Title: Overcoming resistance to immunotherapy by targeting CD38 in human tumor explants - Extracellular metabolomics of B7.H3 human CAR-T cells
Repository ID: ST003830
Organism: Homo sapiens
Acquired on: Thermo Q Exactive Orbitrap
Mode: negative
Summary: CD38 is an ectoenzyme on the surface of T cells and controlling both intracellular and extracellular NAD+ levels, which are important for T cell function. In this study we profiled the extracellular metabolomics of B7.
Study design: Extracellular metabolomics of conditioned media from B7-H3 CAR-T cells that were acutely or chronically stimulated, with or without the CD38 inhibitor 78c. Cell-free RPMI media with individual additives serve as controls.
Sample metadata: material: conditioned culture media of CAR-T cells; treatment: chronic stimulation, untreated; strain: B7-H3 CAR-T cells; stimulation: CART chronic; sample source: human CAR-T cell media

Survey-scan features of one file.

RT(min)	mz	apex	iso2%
6.54	242.078	3.8e6	-
6.72	89.024	7.3e7	-
6.81	89.024	5.1e7	-
6.83	243.062	3.0e6	2
6.89	146.966	4.5e6	-
6.95	257.986	2.6e6	3
7.01	116.071	7.7e6	-
7.01	213.012	4.6e6	-
7.05	111.008	1.0e7	-
7.05	278.124	2.8e6	-
7.07	128.035	1.5e9	1
7.07	257.077	2.0e7	-
7.07	279.059	1.5e7	-
7.07	129.032	4.3e6	-
7.09	173.009	1.7e8	1
7.09	239.059	1.2e7	-
7.09	129.019	8.3e6	-
7.09	144.030	4.4e6	-
7.09	231.050	2.8e6	-
7.10	189.040	2.5e7	-
7.10	124.991	1.9e7	3
7.10	147.029	1.7e7	-
7.10	101.024	7.0e6	-
7.10	136.040	5.5e6	-
7.10	119.035	5.0e6	-
7.10	87.008	3.9e6	-
7.10	176.002	3.5e6	-
7.10	128.028	3.3e6	-
7.12	150.017	5.3e6	-
7.12	122.085	4.3e6	-
7.12	124.988	3.1e6	-
7.18	75.009	5.7e6	-
7.20	116.071	1.8e8	-
7.20	89.024	3.2e7	-
7.20	122.085	7.2e6	-
7.20	175.024	2.5e6	-
7.26	276.108	3.8e6	-
7.28	151.026	5.3e7	-
7.32	94.980	1.4e7	-
7.32	126.905	4.3e6	-
7.33	233.030	1.3e7	1
7.37	191.019	1.6e7	1
7.37	129.019	1.0e7	1
7.37	130.087	9.0e6	-
7.39	114.056	9.8e7	-
7.39	94.980	1.5e7	-
7.39	294.993	6.4e6	3
7.39	120.070	4.2e6	-
7.41	372.970	3.2e6	6
7.47	228.051	3.0e6	-
7.53	305.051	7.1e6	3
7.53	245.077	2.6e6	-
7.55	151.061	5.0e6	-
7.55	275.040	2.6e6	-
7.58	421.115	2.6e6	-
7.60	180.066	1.3e8	-
7.60	261.061	3.4e7	2
7.60	190.093	1.0e7	-
7.60	286.053	6.7e6	-
7.60	171.030	6.0e6	-
7.60	383.122	5.9e6	3
7.60	202.048	3.8e6	-
7.60	365.035	3.7e6	-
7.60	443.012	2.8e6	6
7.62	89.024	2.4e7	-
7.62	573.115	1.8e7	13
7.62	342.119	4.8e6	-
7.62	265.073	4.2e6	-
7.62	217.035	2.6e6	-
7.66	94.980	1.7e7	-
7.66	375.073	3.1e6	-
7.66	208.993	2.5e6	-
7.68	89.024	2.6e7	-
7.68	105.019	1.3e7	1
7.68	214.035	3.8e6	-
7.70	219.031	4.4e6	-
7.91	293.068	2.8e7	2
7.91	292.072	6.9e6	-
7.91	71.014	3.4e6	-
7.91	449.110	3.3e6	-
7.91	361.007	3.1e6	7
7.93	469.100	7.2e6	5
7.93	130.014	6.3e6	-
7.95	89.024	2.7e7	-
7.95	308.098	2.6e6	-
7.99	282.033	2.6e6	-
8.01	367.105	2.3e8	3
8.01	366.109	5.7e7	-
8.01	94.980	1.9e7	-
8.01	190.035	1.1e7	1
8.01	283.029	1.0e7	3
8.01	113.024	7.5e6	-
8.01	130.014	7.2e6	-
8.01	179.056	6.9e6	-
8.01	555.155	6.5e6	6
8.01	101.024	5.4e6	-
8.01	379.068	4.8e6	-
8.01	370.099	4.7e6	4
8.01	215.032	3.2e6	34
8.01	554.158	3.0e6	-
8.03	71.014	4.3e6	-
8.03	173.093	3.6e6	-
8.06	128.035	1.8e8	-
8.06	130.087	3.3e7	-
8.06	180.066	1.6e7	-
8.06	116.071	1.2e7	-
8.06	277.073	1.1e7	-
8.06	308.098	8.0e6	-
8.06	187.041	3.5e6	-
8.06	573.115	3.4e6	-
8.06	164.071	3.2e6	-
8.06	276.077	3.0e6	-
8.06	166.054	2.8e6	-
8.06	131.035	2.5e6	-
8.08	170.993	4.9e7	1
8.08	161.045	4.6e6	-
8.08	129.019	2.5e6	-
8.10	127.003	6.5e7	1
8.10	323.079	3.0e7	2
8.10	322.083	7.1e6	-
8.10	493.100	4.4e6	-
8.10	133.014	2.9e6	-
8.12	361.058	2.6e6	-
8.16	173.009	1.4e7	-
8.20	351.074	3.1e7	3
8.20	350.077	7.7e6	-
8.20	331.047	2.7e6	-
8.22	89.024	2.1e7	-
8.22	309.021	5.8e6	10
8.22	130.087	4.8e6	-
8.28	290.088	2.0e7	2
8.30	164.038	5.7e6	-
8.32	94.980	1.8e7	-
8.32	133.014	3.8e6	-
8.32	145.014	2.7e6	-
8.33	325.094	1.7e7	2
8.33	324.098	4.0e6	-
8.35	157.036	3.6e6	-
8.35	371.136	3.4e6	-
8.37	353.089	3.1e7	2
8.37	352.093	7.1e6	-
8.39	181.071	5.7e7	1
8.39	128.035	4.5e7	-
8.39	94.980	1.9e7	-
8.39	130.087	1.3e7	-
8.39	116.071	4.6e6	-
8.39	201.051	3.7e6	58
8.39	260.997	3.4e6	100
8.39	285.045	3.2e6	-
8.39	180.066	2.8e6	-
8.41	167.021	6.3e6	-
8.41	80.917	3.5e6	-
8.41	78.919	3.4e6	-
8.43	355.105	8.3e6	3
8.47	338.077	2.7e6	-
8.49	339.073	1.0e7	-
8.49	197.807	2.6e6	-
8.51	135.030	3.7e8	1
8.51	165.040	1.7e8	1
8.51	239.003	3.7e6	-
8.53	96.970	1.1e7	-
8.55	279.052	2.2e8	2
8.55	309.063	8.0e7	2
8.55	278.056	5.5e7	-
8.55	89.024	2.5e7	-
8.55	308.066	2.0e7	-
8.55	327.056	4.8e6	-
8.56	307.047	2.8e8	2
8.56	163.024	2.0e8	1
8.56	335.042	1.3e8	2
8.56	306.051	7.0e7	-
8.56	337.058	6.7e7	3
8.56	103.003	4.4e7	1
8.56	334.046	3.2e7	-
8.56	336.061	1.8e7	-
8.56	263.057	1.1e7	-
8.56	262.061	2.5e6	35
8.58	353.089	1.9e7	2
8.58	352.093	4.6e6	-
8.58	291.052	3.2e6	-
8.60	351.073	7.1e7	2
8.60	323.079	5.3e7	2
8.60	350.077	1.8e7	-
8.60	322.082	1.3e7	-
8.60	217.048	1.3e7	-
8.60	258.982	5.5e6	-
8.60	260.979	5.3e6	-
8.60	242.066	4.1e6	-
8.60	219.045	4.1e6	-
8.60	226.996	3.3e6	-
8.60	115.003	3.2e6	-
8.60	162.839	3.1e6	-
8.60	160.842	2.5e6	-
8.62	89.024	3.2e7	-
8.62	96.969	1.9e7	-
8.62	101.024	4.9e6	-
8.62	113.024	3.2e6	-
8.62	280.103	2.5e6	-
8.64	319.006	1.1e7	36
8.64	283.029	6.7e6	3
8.66	318.010	2.8e6	-
8.74	180.991	6.2e6	34
8.74	92.928	3.7e6	-
8.74	94.925	2.8e6	-
8.76	145.014	4.6e8	1
8.76	146.017	2.7e7	1
8.76	96.970	1.9e7	-
8.76	115.003	1.3e7	-
8.76	333.063	5.4e6	-
8.76	144.006	4.6e6	-
8.78	118.051	8.2e6	-
8.78	290.088	3.2e6	-
8.78	190.035	2.5e6	-
8.79	214.997	8.5e6	36
8.79	145.020	3.4e6	-
8.81	219.050	4.7e6	-
8.83	174.040	1.2e7	-
8.83	215.046	3.4e6	-
8.85	129.019	5.1e7	1
8.85	308.098	2.1e7	2
8.85	379.068	2.0e7	3
8.85	378.072	5.2e6	-
8.87	215.032	1.3e9	34
8.87	128.035	1.2e8	1
8.87	191.019	3.0e7	-
8.87	118.051	2.9e7	-
8.87	217.018	2.9e6	-
8.87	217.020	2.6e6	-
8.89	154.062	9.7e7	1
8.89	98.967	9.1e6	-
8.89	105.019	6.9e6	-
8.89	117.019	4.2e6	-
8.89	197.022	3.4e6	-
8.89	130.062	2.8e6	-
8.91	367.105	8.8e7	3
8.91	96.970	2.4e7	-
8.91	366.109	2.2e7	-
8.91	163.024	1.7e7	-
8.91	292.072	8.2e6	36
8.91	163.073	7.8e6	-
8.91	242.079	7.2e6	-
8.91	226.996	5.4e6	-
8.93	161.009	1.4e7	-
8.93	87.009	1.3e7	-
8.93	173.009	4.8e6	-
8.93	99.009	3.2e6	-
8.93	82.954	3.0e6	-
8.95	89.024	5.6e7	-
8.95	130.051	3.7e7	-
8.95	88.040	7.3e6	-
8.97	118.051	1.7e7	-
8.97	71.014	8.7e6	-
8.99	101.024	1.5e7	-
8.99	143.035	7.4e6	-
8.99	119.035	6.8e6	-
8.99	365.053	4.0e6	-
8.99	165.033	3.5e6	-
9.00	94.980	1.6e7	-
9.02	165.040	5.7e8	-
9.02	339.074	2.3e8	2
9.02	338.077	5.7e7	-
9.02	195.051	1.1e7	-
9.02	337.058	3.8e6	-
9.02	369.084	3.3e6	-
9.02	310.114	3.2e6	-
9.04	353.089	2.4e8	3
9.04	352.093	6.1e7	-
9.04	88.040	1.5e7	-
9.04	533.152	7.6e6	-
9.04	130.087	3.2e6	-
9.04	75.009	2.6e6	-
9.06	114.056	2.6e6	-
9.08	71.014	1.9e7	-
9.08	269.087	3.9e6	-
9.08	541.137	3.6e6	-
9.08	269.013	2.5e6	-
9.10	493.100	3.2e6	-
9.10	367.069	2.8e6	-
9.12	89.024	7.3e7	1
9.12	179.056	4.9e7	1
9.12	113.024	4.5e7	1
9.12	119.035	1.2e7	-
9.12	95.014	2.7e6	-
9.12	235.045	2.7e6	-
9.14	101.024	3.3e7	-
9.14	71.014	2.0e7	-
9.14	295.042	1.8e7	10
9.14	143.035	1.5e7	-
9.14	359.119	1.1e7	4
9.14	331.047	8.4e6	-
9.14	85.029	7.0e6	-
9.14	149.045	3.5e6	-
9.16	161.045	5.4e7	1
9.16	131.035	1.2e7	-
9.16	125.024	5.9e6	-
9.16	83.014	2.6e6	-
9.18	547.167	8.9e6	5
9.18	265.056	3.2e6	-
9.20	119.035	8.8e6	-
9.21	367.105	9.5e7	3
9.21	366.109	2.5e7	-
9.21	94.980	2.0e7	-
9.23	143.035	1.1e7	-
9.23	555.155	4.7e6	7
9.25	325.125	3.2e7	2
9.27	321.063	7.0e6	-
9.29	127.051	3.6e7	-
9.29	379.068	1.6e7	3
9.29	383.100	7.7e6	4
9.29	378.072	4.3e6	-
9.31	145.062	5.1e8	1
9.31	146.065	2.9e7	-
9.31	313.112	1.4e7	-
9.31	167.043	7.9e6	-
9.31	115.003	2.8e6	-
9.33	195.051	1.9e7	-
9.37	124.007	1.5e7	4
9.37	363.073	1.1e7	-
9.37	362.077	2.9e6	-
9.41	299.097	2.6e6	-
9.43	114.019	6.6e6	-
9.43	374.041	2.6e6	-
9.44	131.046	7.9e7	1
9.44	359.042	4.3e7	3
9.44	113.035	1.4e7	-
9.44	358.046	1.1e7	-
9.44	375.037	1.1e7	3
9.44	115.003	8.4e6	-
9.44	174.017	7.0e6	-
9.44	347.042	3.1e6	-
9.46	175.024	3.4e8	1
9.46	317.032	9.9e6	3
9.46	421.096	3.5e6	-
9.46	130.087	2.8e6	-
9.46	278.998	2.8e6	-
9.48	367.051	1.2e7	-
9.48	351.057	8.1e6	4
9.56	186.004	8.1e6	-
9.56	362.036	2.8e6	-
9.62	225.099	5.0e6	-
9.64	113.024	2.9e6	-
9.66	89.024	1.6e7	-
9.68	94.980	1.8e7	-
9.68	104.035	1.8e7	-
9.71	273.025	4.1e6	-
9.71	133.014	3.0e6	-
9.73	145.014	2.4e7	1
9.73	173.009	5.9e6	-
9.73	160.025	2.5e6	-
9.75	247.045	3.3e6	-
9.77	74.025	7.8e6	-
9.81	196.072	5.4e6	-
9.87	146.046	3.2e8	1
9.87	102.056	1.6e7	-
9.87	168.027	6.2e6	-
9.89	128.035	4.2e7	1
9.89	94.980	1.8e7	-
9.89	315.080	9.8e6	2
9.89	152.059	6.7e6	-
9.89	174.040	5.6e6	-
9.89	337.062	2.7e6	-
9.91	131.082	4.8e6	-
9.91	267.011	4.4e6	11
9.91	174.088	3.8e6	-
9.94	89.024	1.3e7	-
9.96	301.065	2.7e6	-
10.04	132.030	1.3e8	1
10.04	137.040	6.4e6	-
10.04	287.049	5.7e6	3
10.04	115.003	3.5e6	-
10.04	88.040	3.3e6	-
10.04	154.012	3.1e6	-
10.08	75.009	5.1e6	-
10.10	89.024	1.3e7	-
10.10	435.078	3.8e6	4
10.14	337.105	8.8e6	2
10.14	364.069	6.0e6	-
10.14	133.033	3.0e6	-
10.19	277.056	8.0e6	3
10.21	164.056	5.4e7	1
10.23	218.030	2.6e6	-
10.25	94.980	1.8e7	-
10.27	94.980	1.9e7	-
10.27	274.104	3.3e6	-
10.29	99.009	3.0e6	-
10.31	382.079	2.8e6	-
10.33	117.019	3.2e7	1
10.35	260.023	3.3e6	5
10.37	87.009	1.6e7	-
10.41	111.008	1.0e7	-
10.41	99.009	6.3e6	-
10.41	85.029	4.6e6	-
10.46	409.043	8.0e7	3
10.46	408.046	2.0e7	-
10.46	390.036	1.4e7	-
10.48	391.032	5.5e7	4
10.48	427.053	3.2e7	3
10.48	401.057	2.6e7	-
10.48	455.084	2.4e7	5
10.48	419.067	1.1e7	5
